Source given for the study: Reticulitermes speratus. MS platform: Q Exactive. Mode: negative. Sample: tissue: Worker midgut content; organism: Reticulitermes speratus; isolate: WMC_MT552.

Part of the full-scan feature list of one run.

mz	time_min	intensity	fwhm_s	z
525.7700	4.55	2.0e4	37	-
313.2385	4.55	1.4e4	15	-
519.7779	4.58	1.8e4	20	-
439.8383	4.58	1.5e4	15	-
237.9074	4.58	1.4e4	40	-
300.0489	4.58	1.4e4	28	-
385.8339	4.61	3.3e4	73	-
280.9675	4.61	3.3e4	24	-
462.8793	4.61	2.6e4	12	-
602.7917	4.61	2.5e4	73	-
302.9424	4.61	2.3e4	39	-
375.8775	4.61	2.1e4	72	-
491.8234	4.61	2.0e4	48	-
276.9071	4.61	1.7e4	78	-
254.9396	4.61	1.4e4	28	-
386.8410	4.64	3.9e4	11	-
340.8354	4.64	3.8e4	11	-
453.7863	4.64	3.8e4	8	-
308.8639	4.64	3.5e4	6	-
350.9235	4.64	3.0e4	15	-
524.7736	4.64	2.9e4	34	-
423.8357	4.64	2.8e4	74	-
250.9076	4.64	2.7e4	18	-
533.8059	4.64	2.6e4	43	-
426.8325	4.64	2.6e4	19	-
268.8740	4.64	2.6e4	13	-
450.8441	4.64	2.5e4	111	-
529.8020	4.64	2.5e4	18	-
339.8381	4.64	2.5e4	14	-
459.8043	4.64	2.3e4	87	-
384.8859	4.64	2.0e4	30	-
440.8409	4.64	1.9e4	21	-
521.2136	4.64	1.8e4	22	-
377.9088	4.64	1.8e4	30	-
463.8162	4.64	1.8e4	11	-
348.9547	4.64	1.7e4	36	-
362.8647	4.64	1.5e4	21	-
346.9243	4.64	1.4e4	77	-
400.8343	4.64	1.4e4	13	-
468.8165	4.68	3.4e4	156	-
271.9706	4.68	3.1e4	172	-
393.8928	4.68	2.6e4	61	-
284.9503	4.68	1.9e4	14	-
313.8717	4.68	1.7e4	24	-
396.8730	4.68	1.4e4	19	-
412.8525	4.71	1.7e4	28	-
411.8382	4.71	1.5e4	22	-
268.0978	4.74	3.4e4	8	-
374.8461	4.74	1.9e4	55	-
231.8710	4.74	1.8e4	134	-
316.9475	4.74	1.7e4	89	-
387.8333	4.74	1.7e4	11	-
296.9476	4.74	1.6e4	59	-
339.8577	4.74	1.6e4	61	-
434.8946	4.74	1.4e4	16	-
311.8518	4.77	3.8e4	61	-
342.8247	4.77	1.7e4	46	-
327.8867	4.77	1.7e4	94	-
238.9568	4.80	3.9e4	162	-
445.8312	4.80	2.9e4	93	-
416.8780	4.80	2.7e4	36	-
246.9651	4.80	2.7e4	137	-
330.8990	4.80	2.6e4	39	-
455.8201	4.80	1.6e4	28	-
359.8980	4.80	1.4e4	10	-
297.9006	4.80	1.4e4	28	-
512.7918	4.80	1.4e4	20	-
345.8930	4.80	1.4e4	26	-
273.1572	4.80	1.4e4	17	-
323.0285	4.84	2.2e4	133	-
418.8451	4.84	2.1e4	49	-
485.8396	4.84	2.1e4	24	-
296.9975	4.84	2.0e4	125	-
457.8345	4.84	2.0e4	29	-
401.8830	4.84	1.5e4	10	-
332.9407	4.84	1.4e4	21	-
342.1174	4.87	1.9e4	79	-
396.9095	4.87	1.5e4	41	-
457.7835	4.87	1.4e4	44	-
525.7705	4.90	2.1e4	15	-
447.8651	4.90	1.8e4	11	-
475.8081	4.90	1.5e4	32	-
482.7881	4.90	1.5e4	12	-
451.8431	4.94	1.6e4	14	-
362.8645	4.94	1.6e4	20	-
557.8142	4.94	1.5e4	16	-
430.9211	4.94	1.5e4	49	-
456.8850	4.97	3.6e4	184	-
482.8645	4.97	2.1e4	13	-
444.9102	4.97	1.7e4	48	-
360.8809	4.97	1.6e4	13	-
492.8555	4.97	1.4e4	26	-
417.8542	5.00	2.5e4	32	-
449.8638	5.00	1.7e4	30	-
591.7623	5.00	1.7e4	27	-
539.8191	5.00	1.5e4	16	-
377.8584	5.00	1.5e4	37	-
241.9461	5.03	2.0e4	63	-
291.0287	5.03	1.6e4	23	-
521.8110	5.05	1.7e4	17	-
